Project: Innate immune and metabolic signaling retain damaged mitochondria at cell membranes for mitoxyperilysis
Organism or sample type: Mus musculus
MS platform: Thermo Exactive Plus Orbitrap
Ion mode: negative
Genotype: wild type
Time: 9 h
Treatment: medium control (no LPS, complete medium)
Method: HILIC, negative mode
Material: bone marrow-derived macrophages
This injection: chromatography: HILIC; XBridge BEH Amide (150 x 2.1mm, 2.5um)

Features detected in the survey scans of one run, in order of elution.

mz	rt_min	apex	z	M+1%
321.1303	20.06	2.3e5	1	16
104.0354	20.06	1.7e5	-	-
357.1891	20.06	1.7e5	-	-
118.0510	20.06	1.5e5	-	-
122.9853	20.06	1.3e5	-	-
701.7377	20.06	8.5e4	2	85
360.9706	20.06	4.8e4	-	-
621.2030	20.06	4.4e4	-	-
146.9659	20.06	3.9e4	-	-
225.0993	20.06	3.7e4	-	-
119.9470	20.06	3.6e4	-	-
127.0513	20.06	3.4e4	-	-
239.0397	20.06	3.3e4	-	-
61.9879	20.10	7.3e5	-	-
590.1825	20.10	6.1e5	2	44
113.0245	20.10	3.9e5	-	-
835.2865	20.10	3.3e5	1	35
715.6931	20.10	1.6e5	-	-
338.9887	20.10	1.6e5	-	-
398.1305	20.10	1.5e5	-	-
560.1717	20.10	1.4e5	2	51
640.7060	20.10	9.5e4	-	-
581.1770	20.10	9.2e4	-	-
784.9220	20.10	8.3e4	-	-
136.8630	20.10	8.1e4	-	-
498.1641	20.10	7.8e4	-	-
182.0436	20.10	7.0e4	-	-
168.9908	20.10	6.1e4	-	-
250.9815	20.10	6.0e4	-	-
308.9559	20.10	5.7e4	-	-
131.0463	20.10	5.5e4	-	-
681.2075	20.10	4.3e4	-	-
130.0874	20.10	4.2e4	-	-
302.0645	20.10	3.9e4	-	-
135.0299	20.10	3.8e4	-	-
215.0327	20.10	3.4e4	-	-
210.0285	20.10	2.7e4	-	-
519.1693	20.14	8.2e5	2	42
161.0456	20.14	5.2e5	-	-
617.6943	20.14	4.4e5	2	55
237.0913	20.14	2.6e5	1	8
590.6994	20.14	2.4e5	2	50
648.6943	20.14	2.2e5	2	56
691.2401	20.14	1.3e5	2	62
202.1197	20.14	1.2e5	-	-
670.2152	20.14	8.5e4	2	49
659.6851	20.14	8.1e4	-	-
208.9346	20.14	7.9e4	-	-
217.9890	20.14	7.6e4	-	-
154.0511	20.14	6.8e4	-	-
622.7089	20.14	5.9e4	-	-
218.0354	20.14	5.4e4	-	-
173.0043	20.14	4.5e4	-	-
143.0348	20.14	4.3e4	-	-
195.0510	20.14	4.2e4	-	-
184.0616	20.14	3.9e4	-	-
888.2896	20.14	3.6e4	-	-
237.9886	20.14	3.5e4	-	-
241.0940	20.14	3.5e4	-	-
382.5502	20.14	2.9e4	-	-
73.0291	20.18	6.9e5	-	-
260.1251	20.18	5.9e5	1	9
134.8650	20.18	2.3e5	-	-
306.9604	20.18	1.6e5	-	-
288.1311	20.18	1.3e5	-	-
293.1756	20.18	1.3e5	-	-
271.9982	20.18	1.0e5	-	-
134.8661	20.18	9.8e4	-	-
323.0778	20.18	5.5e4	-	-
191.0826	20.18	4.4e4	-	-
147.0493	20.18	4.0e4	-	-
228.0642	20.18	4.0e4	-	-
844.4950	20.18	3.4e4	-	-
271.0060	20.18	2.9e4	-	-
132.8680	20.22	5.4e5	-	-
458.2368	20.22	3.1e5	1	19
280.0354	20.22	1.3e5	-	-
246.9392	20.22	1.3e5	-	-
202.9496	20.22	9.1e4	-	-
788.5484	20.22	6.1e4	1	37
505.9880	20.22	4.6e4	-	-
342.1395	20.22	3.3e4	-	-
260.1362	20.26	8.9e5	1	8
746.2858	20.26	6.5e5	1	30
132.0303	20.26	6.5e5	-	-
115.0037	20.26	3.9e5	-	-
650.7217	20.26	3.8e5	2	55
782.2641	20.26	3.7e5	1	30
803.2787	20.26	1.7e5	2	70
239.0165	20.26	1.5e5	-	-
230.1257	20.26	1.5e5	-	-
301.1628	20.26	1.4e5	-	-
701.2465	20.26	1.3e5	2	69
469.1675	20.26	1.3e5	-	-
752.7557	20.26	9.9e4	2	61
88.0403	20.26	5.6e4	-	-
641.7171	20.26	5.4e4	-	-
248.9346	20.26	4.6e4	-	-
120.0125	20.26	4.6e4	-	-
731.2567	20.26	3.5e4	-	-
102.0560	20.26	3.4e4	-	-
769.2629	20.31	4.8e5	3	95
270.0028	20.31	2.6e5	-	-
128.0354	20.31	2.4e5	-	-
136.8632	20.31	9.7e4	-	-
559.7234	20.31	8.2e4	-	-
462.2205	20.31	7.8e4	-	-
331.1621	20.31	3.1e4	-	-
719.2349	20.31	2.8e4	-	-
430.2131	20.31	2.7e4	-	-
96.9602	20.35	2.5e5	-	-
203.1038	20.35	2.1e5	-	-
221.0600	20.35	1.1e5	-	-
247.9708	20.35	4.5e4	-	-
162.8935	20.35	4.1e4	-	-
233.0777	20.35	2.9e4	-	-
836.9572	20.39	5.0e5	3	100
630.2084	20.39	1.2e5	-	-
296.1227	20.39	9.2e4	-	-
680.7333	20.39	8.8e4	-	-
791.5230	20.39	8.4e4	2	132
260.1612	20.39	7.1e4	-	-
244.0838	20.39	4.4e4	-	-
741.0016	20.39	4.1e4	-	-
740.7517	20.39	4.0e4	-	-
530.1721	20.43	8.7e5	1	21
566.6945	20.43	2.4e5	2	61
802.7868	20.43	7.2e4	-	-
792.2753	20.43	5.4e4	-	-
204.9449	20.43	3.4e4	-	-
337.0008	20.43	3.1e4	-	-
557.1785	20.47	6.4e5	2	44
742.2198	20.47	3.9e5	1	31
607.7018	20.47	3.2e5	2	48
706.2426	20.47	1.6e5	1	30
548.1715	20.47	1.0e5	2	53
856.5021	20.47	7.1e4	2	101
527.1662	20.47	6.6e4	-	-
545.2680	20.47	5.5e4	-	-
769.2407	20.47	4.6e4	-	-
687.1991	20.47	4.4e4	-	-
170.0475	20.47	3.5e4	-	-
282.0650	20.47	3.2e4	-	-
531.6907	20.51	4.6e5	2	48
596.2310	20.51	2.4e5	-	-
503.1613	20.51	1.5e5	-	-
766.2659	20.51	1.2e5	1	34
587.1832	20.51	1.1e5	1	26
244.1412	20.51	9.7e4	-	-
545.1712	20.51	8.7e4	-	-
299.0059	20.51	7.1e4	-	-
804.2213	20.51	6.7e4	-	-
174.9925	20.51	5.8e4	-	-
383.1194	20.51	5.7e4	-	-
230.0221	20.51	4.8e4	-	-
774.5944	20.51	4.5e4	-	-
470.7561	20.51	3.9e4	-	-
741.2529	20.51	3.6e4	-	-
256.2361	20.51	3.5e4	-	-
192.9586	20.51	3.1e4	-	-
197.9939	20.51	3.0e4	-	-
272.0885	20.51	3.0e4	-	-
774.9290	20.51	3.0e4	-	-
98.9739	20.51	2.9e4	-	-
287.1471	20.55	1.4e5	-	-
638.5460	20.55	1.4e5	3	74
791.7734	20.55	1.2e5	-	-
894.8108	20.55	7.1e4	-	-
471.2623	20.55	4.0e4	-	-
220.9958	20.55	3.5e4	-	-
498.6807	20.60	1.5e5	-	-
534.0763	20.60	8.1e4	2	37
854.9665	20.60	7.2e4	-	-
444.2212	20.60	3.2e4	-	-
85.0293	20.64	2.0e5	-	-
842.2890	20.64	4.5e4	3	167
427.0254	20.64	3.2e4	-	-
232.1302	20.68	4.6e5	1	8
273.1566	20.68	3.8e5	1	12
552.7137	20.68	2.9e5	-	-
706.5746	20.68	1.1e5	3	66
88.9879	20.68	9.5e4	-	-
700.5711	20.68	7.4e4	3	66
739.9227	20.68	7.4e4	3	108
815.6330	20.68	6.1e4	3	115
686.2335	20.68	5.0e4	3	88
898.6350	20.68	4.1e4	-	-
776.0321	20.68	3.4e4	-	-
184.9858	20.72	7.9e5	1	3
111.0088	20.72	6.6e5	-	-
494.6725	20.72	5.0e5	2	42
621.2032	20.72	4.8e5	2	50
323.0286	20.72	3.3e5	1	12
202.1197	20.72	2.0e5	-	-
129.0194	20.72	1.8e5	-	-
171.0065	20.72	1.7e5	-	-
373.2092	20.72	1.5e5	-	-
323.0983	20.72	1.3e5	-	-
729.7212	20.72	1.2e5	2	59
347.0591	20.72	1.1e5	1	15
579.1914	20.72	1.1e5	-	-
398.1303	20.72	1.1e5	-	-
671.7266	20.72	8.3e4	2	80
864.6193	20.72	7.8e4	3	95
166.9751	20.72	7.4e4	-	-
482.7557	20.72	6.9e4	2	86
288.1311	20.72	6.8e4	-	-
194.9465	20.72	6.4e4	-	-
136.8631	20.72	6.3e4	-	-
71.0135	20.72	6.3e4	-	-
382.3676	20.72	6.0e4	-	-
247.0569	20.72	5.8e4	-	-
246.0171	20.72	5.3e4	-	-
560.2024	20.72	5.1e4	-	-
422.1779	20.72	4.9e4	-	-
179.0561	20.72	4.7e4	-	-
807.9513	20.72	3.6e4	-	-
772.7697	20.72	3.6e4	-	-
248.0327	20.72	3.2e4	-	-
457.2463	20.72	3.1e4	-	-
135.0201	20.72	3.1e4	-	-
308.0984	20.72	3.1e4	-	-
768.2660	20.72	2.9e4	-	-
600.1963	20.76	2.2e5	2	43
698.7216	20.76	1.9e5	2	61
710.7437	20.76	1.6e5	2	64
173.0092	20.76	1.2e5	-	-
229.0117	20.76	1.1e5	-	-
147.0299	20.76	8.7e4	-	-
835.2867	20.76	8.0e4	-	-
174.0408	20.76	7.2e4	-	-
641.1995	20.76	7.1e4	-	-
574.0558	20.76	4.6e4	-	-
93.0345	20.76	3.7e4	-	-
775.7811	20.76	3.6e4	-	-
462.0664	20.76	3.4e4	-	-
665.2157	20.76	3.0e4	-	-
136.9645	20.76	2.7e4	-	-
305.0447	20.76	2.7e4	-	-
772.5293	20.80	6.2e4	-	-
176.9359	20.80	5.9e4	-	-
567.7204	20.80	5.6e4	2	42
598.2832	20.80	5.5e4	-	-
772.2789	20.80	4.1e4	-	-
298.1383	20.80	3.8e4	-	-
796.9453	20.80	3.7e4	-	-
100.0404	20.84	9.8e4	-	-
895.8380	20.84	5.8e4	-	-
245.0864	20.84	4.2e4	-	-
483.7639	20.84	3.7e4	-	-
229.0465	20.84	3.5e4	-	-
242.1144	20.84	3.0e4	-	-
782.2738	20.89	8.5e5	2	73
731.7488	20.89	7.2e5	2	55
808.2756	20.89	2.6e5	1	34
722.7436	20.89	1.4e5	2	64
810.9607	20.89	1.3e5	3	126
854.6315	20.89	1.3e5	3	89
896.3055	20.89	1.0e5	3	190
484.1668	20.89	9.8e4	2	41
116.9286	20.89	7.6e4	-	-
831.2617	20.89	7.1e4	2	66
700.2371	20.89	7.0e4	-	-
261.0725	20.89	5.1e4	-	-
433.6433	20.89	5.0e4	-	-
842.0436	20.89	4.9e4	-	-
852.5459	20.89	4.9e4	-	-
198.9833	20.89	4.7e4	-	-
748.2550	20.89	4.6e4	-	-
373.6220	20.89	4.0e4	-	-
742.7392	20.89	3.5e4	-	-
112.0121	20.89	3.3e4	-	-
773.2689	20.89	3.2e4	-	-
701.7381	20.93	1.0e5	2	63
136.8632	20.93	9.3e4	-	-
800.2614	20.93	8.1e4	2	63
823.9585	20.93	7.6e4	-	-
160.0615	20.93	5.3e4	-	-
403.6327	20.93	4.2e4	-	-
794.8963	20.93	3.9e4	-	-
878.6549	20.93	3.1e4	3	212
824.6273	20.93	3.1e4	-	-
647.7220	20.97	7.8e5	2	53
567.7024	20.97	4.3e5	2	50
259.1410	20.97	3.4e5	1	11
867.8070	20.97	1.1e5	2	77
539.6881	20.97	8.0e4	-	-
317.1466	20.97	2.7e4	-	-
196.9944	21.01	4.7e5	-	-
708.0656	21.01	1.7e5	-	-
825.9104	21.01	1.7e5	3	131
826.4127	21.01	1.6e5	-	-
708.2086	21.01	1.2e5	-	-
707.7794	21.01	1.2e5	-	-
883.8143	21.01	1.1e5	2	70
833.2892	21.01	9.9e4	2	71
760.2594	21.01	8.8e4	3	105
623.3478	21.01	5.2e4	2	97
708.4956	21.01	4.3e4	-	-
560.6949	21.05	4.7e5	2	37
826.0776	21.05	2.4e5	-	-
781.7819	21.05	2.3e5	-	-
707.9227	21.05	1.5e5	-	-
820.9517	21.05	1.0e5	3	109
173.0819	21.05	3.9e4	-	-
640.7506	21.05	3.6e4	-	-
178.9838	21.05	2.7e4	-	-
438.1730	21.09	2.1e5	1	18
888.8304	21.09	1.8e5	2	76
688.7311	21.09	1.8e5	2	67
638.2058	21.09	1.7e5	2	47
807.6180	21.09	4.6e4	-	-
555.6968	21.09	4.2e4	-	-
861.6397	21.09	3.4e4	3	117
816.2796	21.14	1.3e5	3	105
560.7125	21.18	1.6e5	2	50
849.7610	21.18	7.8e4	-	-
883.3236	21.18	4.3e4	-	-
711.2357	21.22	2.5e5	2	54
483.6747	21.22	7.9e4	-	-
790.2708	21.22	7.5e4	2	62
556.1954	21.22	7.2e4	2	55
505.1719	21.22	6.8e4	2	47
475.1614	21.22	2.9e4	-	-
761.7611	21.26	1.6e5	2	70
862.3042	21.26	2.9e4	3	92
671.2639	21.30	2.4e5	-	-
657.2486	21.30	2.1e5	1	24
840.6289	21.30	2.1e5	3	100
806.9484	21.30	7.1e4	3	106
76.9697	21.30	6.4e4	-	-
469.1434	21.30	6.0e4	-	-
802.2834	21.30	4.5e4	-	-
761.5153	21.30	3.5e4	2	117
255.2328	21.34	2.2e5	-	-
812.7761	21.34	2.0e5	2	72
863.3010	21.34	1.6e5	2	73
896.8091	21.34	1.4e5	2	75
575.6996	21.34	1.4e5	2	54
801.6171	21.34	5.3e4	-	-
803.7709	21.34	3.4e4	2	84
94.9806	21.39	5.0e5	-	-
584.2677	21.39	1.5e5	1	25
648.7479	21.39	3.9e4	-	-
555.2055	21.39	3.4e4	-	-
160.0616	21.43	2.7e5	-	-
868.2982	21.43	2.2e5	1	40
568.6919	21.43	1.9e5	2	48
463.6537	21.43	1.3e5	2	40
100.0404	21.43	9.7e4	-	-
554.6946	21.43	6.4e4	-	-
413.1301	21.43	5.0e4	-	-
749.2396	21.43	3.1e4	-	-
635.6807	21.47	2.7e5	2	51
728.7492	21.47	2.3e5	2	56
796.9454	21.47	1.9e5	3	102
620.7169	21.47	1.8e5	-	-
600.2260	21.47	1.6e5	-	-
585.1557	21.47	1.2e5	-	-
648.7297	21.47	1.1e5	-	-
230.1257	21.47	9.4e4	-	-
737.2206	21.47	9.1e4	2	67
801.9513	21.47	8.4e4	-	-
864.6394	21.47	4.5e4	3	199
174.9470	21.51	5.1e5	-	-
290.0878	21.51	3.0e4	-	-
508.1788	21.55	5.8e4	2	58
832.2886	21.55	2.7e4	-	-
826.6236	21.59	2.3e5	3	92
842.7881	21.59	8.4e4	2	77
136.8631	21.59	4.7e4	-	-
831.2973	21.59	3.9e4	2	53
627.7222	21.59	2.7e4	-	-
641.7401	21.64	6.0e5	2	65
484.6587	21.64	3.2e5	2	36
458.6621	21.64	2.6e5	-	-
454.6483	21.64	1.8e5	2	35
716.7080	21.64	1.6e5	2	58
560.1838	21.64	1.6e5	-	-
475.6536	21.64	1.6e5	2	42
514.6692	21.64	1.5e5	2	41
535.1822	21.64	1.5e5	2	50
565.1939	21.64	1.5e5	2	37
505.6637	21.64	6.6e4	-	-
284.1224	21.64	2.8e4	-	-
867.8069	21.68	4.0e5	2	71
282.1569	21.68	4.2e4	-	-
636.7237	21.72	1.3e5	2	55
586.1993	21.72	1.2e5	2	45
809.7765	21.72	1.1e5	-	-
380.1674	21.72	7.2e4	-	-
837.6233	21.72	3.3e4	-	-
534.6905	21.76	1.2e5	-	-
572.2314	21.76	5.0e4	-	-
797.9484	21.80	7.2e4	-	-
798.2823	21.80	4.3e4	-	-
722.7672	21.84	2.8e5	-	-
521.1681	21.84	1.4e5	-	-
574.6909	21.84	7.5e4	-	-
729.5912	21.84	6.8e4	-	-
